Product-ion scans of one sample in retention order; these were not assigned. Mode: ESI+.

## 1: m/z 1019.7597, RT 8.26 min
968.7085 100
918.6935 92
909.6422 7
785.6494 8
184.0734 16

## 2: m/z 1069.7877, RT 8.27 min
1066.3285 11
1019.7368 14
1011.6743 3
1010.6730 100
1009.6681 10
968.7150 9
918.6953 7
886.6799 60
885.6750 9
864.6893 5

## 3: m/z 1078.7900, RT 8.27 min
1078.7963 9
1070.7529 4
1069.7484 100
1068.7489 3
1020.7430 24
1010.6750 28
1009.6685 2
886.6810 23
885.6815 3

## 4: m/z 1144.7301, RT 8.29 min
1144.7318 36
1104.8096 10
1046.7623 100
184.0732 4

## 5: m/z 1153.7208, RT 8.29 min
1153.7266 62
1144.7286 100
1109.7388 2
1104.8153 5
1084.7126 3
1071.7516 3
1068.7334 21
1046.7587 70
1009.6642 2

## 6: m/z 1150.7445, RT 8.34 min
1150.7484 100
1069.7515 1
1068.7433 60
1049.7708 5
1048.7726 2
1043.7290 59
1009.6670 6
984.6566 5
972.7467 15
885.6758 3
860.6635 3

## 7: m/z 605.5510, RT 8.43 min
587.5969 5
586.5959 14
574.6141 3
549.2565 4
335.1815 2
292.3000 5
282.2797 14
279.1113 3
271.2086 3
265.2685 15
264.2683 100
253.2761 2
252.2675 8

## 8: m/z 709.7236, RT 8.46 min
680.6653 71
680.5800 13
680.4822 18
663.4549 95
645.5978 62
645.5471 100
644.5969 42
607.3931 28
604.6148 3
604.5833 3
551.3305 25
495.2664 17
439.1984 3
88.1129 5

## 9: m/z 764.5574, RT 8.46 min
764.5637 100
709.7035 22
680.6639 26
680.5834 6
680.4757 7
663.4556 38
645.5583 56
644.5968 18
623.5008 16
607.3893 11
579.5345 35
551.3248 9
495.2701 7
184.0725 6

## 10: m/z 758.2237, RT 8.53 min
758.2238 100
503.1083 12
429.0892 8
415.0379 5
359.0280 6
355.0708 5
344.9765 1
341.0194 1
299.0620 13
281.0513 2
239.0945 3
225.0425 1
221.0845 1
149.0443 1

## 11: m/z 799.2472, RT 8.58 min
799.2499 14
568.5641 100
551.5476 2
413.2648 18
392.2906 3
391.2892 3
312.3297 3
311.2924 6
284.2946 6
59.0624 2

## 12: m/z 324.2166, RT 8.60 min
307.2136 57
289.1898 14
205.0828 12
173.1158 11
168.0000 42
149.0248 100
131.0716 38
117.0878 35
115.0759 95
87.0439 38
87.0365 15
59.0540 9
59.0475 9

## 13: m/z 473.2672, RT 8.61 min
473.2700 21
449.4650 8
449.3798 4
449.3415 100
380.3002 9
380.2774 7
380.2639 7
352.3629 33
352.2641 9
352.2267 5
324.3324 21
251.0450 6
149.0229 6
59.0638 16

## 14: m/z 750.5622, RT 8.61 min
750.5582 100
701.6619 5
473.2693 18
449.3368 83
380.2895 13
352.3633 10
352.3457 8
352.2444 8
352.1850 5
324.3289 4
324.2235 6
324.1977 6
195.1227 4
88.1128 22

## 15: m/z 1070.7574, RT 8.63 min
1070.7570 100
1067.3411 2
1048.7780 10
1011.6838 17
887.6910 10
865.6990 1
184.0734 1

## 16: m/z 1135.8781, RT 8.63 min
1135.8740 5
1077.8071 3
1071.7637 3
1070.7596 100
1048.7761 47
1011.6867 30
887.6935 22

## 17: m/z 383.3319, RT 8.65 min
383.3316 100
366.3515 6
366.2664 73
366.2093 6
337.2326 9
337.2135 21
301.1752 3
301.1399 40
279.0985 18
205.0242 4
157.0950 5
149.0251 11
81.0694 4
59.0611 3

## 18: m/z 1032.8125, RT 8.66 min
1032.7985 11
996.7423 100
974.7624 19
937.6642 12
813.6700 10
668.6311 6
661.5380 4

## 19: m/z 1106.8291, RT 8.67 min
1106.8260 35
1086.7316 18
1074.7905 17
1048.7720 100
1027.6533 3
184.0730 4

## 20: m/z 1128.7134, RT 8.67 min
1128.7158 24
1106.8284 25
1086.7314 3
1074.7820 3
1070.7534 4
1048.7754 100
184.0731 3

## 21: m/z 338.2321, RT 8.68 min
338.2292 5
212.1411 3
149.0231 4
101.0621 4
83.0893 2
60.0826 22
60.0667 19
59.0624 100

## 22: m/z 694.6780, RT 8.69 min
694.6831 2
663.4531 6
645.4443 68
607.3935 2
579.5355 100
495.2648 2
407.2565 2

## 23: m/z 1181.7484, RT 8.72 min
1181.7550 19
1096.7756 100
1037.6997 18
913.7084 12

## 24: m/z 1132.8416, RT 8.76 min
1132.8501 26
1074.7935 47
1024.7784 100
1022.7624 6
184.0733 5

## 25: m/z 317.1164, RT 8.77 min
317.1164 100
293.0003 6
292.9882 3
274.9945 6
274.9723 15
256.9677 9
139.0757 4
128.9531 32
102.1242 2
59.0614 8

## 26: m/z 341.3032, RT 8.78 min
341.3041 100
317.2892 4
317.2145 3
317.1906 12
317.1717 4
317.1144 53
292.9817 8
274.9681 11
228.0969 9
152.0605 13
128.9555 4
88.1137 4
59.0627 5
57.0750 6

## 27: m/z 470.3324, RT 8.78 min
470.3342 34
453.3009 12
341.3030 100
341.1602 8
341.0934 48
317.1972 10
317.1281 9
317.1087 16
292.9893 8
274.9708 8
257.0033 9
203.1238 7
175.1316 9
59.0518 10

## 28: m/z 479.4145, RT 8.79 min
470.3331 15
453.3049 6
341.3036 13
341.0927 8
317.1888 3
317.1186 5
175.1334 2
89.1165 22
88.1128 100

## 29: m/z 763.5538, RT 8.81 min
652.5872 100
634.6417 6
607.5646 13
479.3924 4
341.3057 2
185.0745 2
184.0723 12

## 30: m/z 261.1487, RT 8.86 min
242.9845 24
201.0708 34
196.0567 25
196.0141 38
178.0451 100
178.0070 35
177.0162 24
176.0223 34
159.0201 34
159.0076 39
158.0143 48
141.0048 48
140.0086 29
98.9774 32

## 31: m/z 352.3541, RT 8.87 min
352.3588 74
261.1236 14
195.0608 2
177.0440 2
149.0216 3
115.0781 2
74.0980 100
59.0639 2

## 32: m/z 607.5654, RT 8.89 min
607.5668 27
579.5374 22
579.2947 15
301.1416 100

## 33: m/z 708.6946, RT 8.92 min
708.6957 21
672.6262 100
672.5236 5
672.4179 2
650.6655 3
650.6383 5
650.4689 47
632.6349 33
614.6219 4
264.2686 5
59.0630 3

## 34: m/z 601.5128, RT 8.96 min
599.6381 2
599.5051 100
599.4338 3
599.3312 2

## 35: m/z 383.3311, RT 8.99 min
383.3284 98
380.3116 5
380.2751 34
366.3570 7
366.2643 99
321.2795 5
301.1416 100
279.1507 4
279.0941 11
205.0864 6
195.1183 7
149.0240 11
102.1312 7
81.0693 4

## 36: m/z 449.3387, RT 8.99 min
449.3373 28
383.3320 32
383.2081 2
380.2811 9
366.2641 20
301.1407 32
279.0911 3
149.0239 3
59.0628 100

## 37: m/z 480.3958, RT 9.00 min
480.3929 5
462.2554 5
449.3416 100
449.2394 6
383.3317 69
383.2946 4
383.2432 6
383.1404 6
380.2827 24
366.2655 41
365.3223 5
301.1421 65
89.1157 11
88.1117 24

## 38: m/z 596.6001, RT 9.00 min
596.5952 100
579.5699 4
480.4164 4
480.3866 3
480.2311 3
449.3351 37
383.3325 26
383.2539 2
380.2805 6
366.2648 16
312.3246 5
311.2927 3
301.1403 22
167.9949 3

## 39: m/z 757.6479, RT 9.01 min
757.6546 12
721.5768 13
721.4860 21
647.4595 100
441.2914 3
397.2790 2

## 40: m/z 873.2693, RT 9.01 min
873.2723 15
836.6088 21
836.5460 61
836.2488 7
757.7162 3
757.6503 16
757.5492 7
721.5734 15
721.4952 19
651.5352 53
647.4578 100
591.3873 2
184.0745 3
59.0629 3

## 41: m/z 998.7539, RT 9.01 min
998.7579 100
939.6931 4
873.2771 13
836.6556 2
836.6111 7
836.5558 18
815.6993 2
758.0603 1
757.6578 8
757.5652 4
721.5852 6
721.4905 7
651.5362 22
647.4591 36

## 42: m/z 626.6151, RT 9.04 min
626.6078 84
609.5950 2
337.2122 39
313.1722 4
313.1439 8
296.1893 2
295.2251 4
279.1060 3
254.1577 3
209.0858 4
205.0870 5
149.0229 100

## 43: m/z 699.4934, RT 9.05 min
699.4869 54
666.6016 100
661.6588 5
661.6252 3
661.5872 2
661.5589 4
648.6435 2
626.6141 88
601.5169 10
579.5341 8
551.5015 3
360.3522 5
346.3357 5
337.2105 3

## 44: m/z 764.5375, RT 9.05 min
699.6899 6
699.6492 5
699.6039 21
699.4941 80
666.6032 100
661.6625 4
661.6289 5
661.5585 4
661.4586 6
626.6083 88
601.5187 24
579.5308 26
346.3380 5
184.0729 4

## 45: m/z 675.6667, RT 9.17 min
675.6655 9
658.6389 8
642.8821 36
642.6681 21
642.4739 63
642.3010 10
642.1207 6
642.0846 30
641.9084 4
641.6913 42
640.6274 100
638.5916 11
360.3509 63
281.2837 6

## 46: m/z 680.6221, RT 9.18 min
680.6205 100
678.4551 6
663.4545 2
645.6431 1
640.6292 3
607.3890 1
360.3520 1

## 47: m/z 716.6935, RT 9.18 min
716.6943 50
680.6226 100
59.0628 17

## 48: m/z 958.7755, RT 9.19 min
958.7751 32
716.6937 15
680.6217 100
301.1411 27

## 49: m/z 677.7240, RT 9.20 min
660.6467 8
644.6782 4
644.2942 10
644.0964 4
643.9267 2
643.6965 2
642.6346 100
641.6334 14
640.6260 15
638.6201 4
362.3589 23
361.3559 36
360.3525 19

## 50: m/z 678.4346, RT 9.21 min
661.6461 2
643.6393 100
642.6378 58
641.6334 8
363.3623 3
362.3598 11
361.3567 13
360.3535 6

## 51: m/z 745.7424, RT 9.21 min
745.7411 8
679.6173 100
644.6417 25
643.6386 16
642.6360 4
362.3634 2
88.1130 10

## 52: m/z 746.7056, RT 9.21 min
746.7129 10
680.6157 3
679.6186 100
644.6398 28
643.6442 14
642.6335 4
640.6308 3
89.0720 3
88.1129 7

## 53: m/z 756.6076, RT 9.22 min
756.6075 100
746.7147 12
746.5757 2
745.7416 9
696.5873 28
680.6169 4
679.6137 63
644.6390 17
643.6402 9
642.6345 2
640.6326 2
373.2702 2
355.2521 15
337.2423 4

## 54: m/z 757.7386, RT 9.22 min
757.7377 10
746.7162 18
745.7482 7
697.5896 24
696.5865 100
679.6127 93
644.6402 19
643.6418 10
416.3132 5
397.2968 6
373.2659 14
356.2557 6
355.2525 66
337.2455 10

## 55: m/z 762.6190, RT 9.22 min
762.6167 85
757.6146 39
756.6096 46
746.7087 3
745.7363 3
702.6066 6
697.5829 15
696.5808 17
680.6204 100
679.6172 16
644.6442 3
356.2561 4
355.2517 10
184.0733 9

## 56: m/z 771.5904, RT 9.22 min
771.5844 13
762.6157 65
757.6125 16
756.6060 22
711.5629 2
702.5980 5
697.5925 6
696.5840 8
680.6244 100
679.6171 7
355.2521 3
184.0738 6

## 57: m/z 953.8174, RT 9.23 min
953.8141 16
771.5845 27
762.6138 68
757.6157 16
756.6103 22
711.5577 7
702.6110 7
696.5901 7
680.6218 100
675.6635 55
640.6284 84
279.1585 44
205.0848 7
149.0221 6

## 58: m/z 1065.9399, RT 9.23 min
953.8133 9
771.5858 12
762.6158 25
757.6138 5
756.6118 8
711.5633 3
680.6204 39
675.6653 52
640.6293 100
391.2848 66
360.3525 5
279.1596 23
205.0854 4
149.0230 9

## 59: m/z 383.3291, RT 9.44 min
383.3315 100
380.3076 4
380.2718 20
366.2666 72
366.2064 4
366.0992 2
365.3421 3
321.3062 3
301.1415 79
279.1631 3
279.0958 6
195.1237 4
149.0252 10
135.1200 2

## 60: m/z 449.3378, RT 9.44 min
449.3377 22
413.2672 100
383.3310 16
366.2637 8
301.1421 19
59.0625 57

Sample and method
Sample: run type: pooled QC
Data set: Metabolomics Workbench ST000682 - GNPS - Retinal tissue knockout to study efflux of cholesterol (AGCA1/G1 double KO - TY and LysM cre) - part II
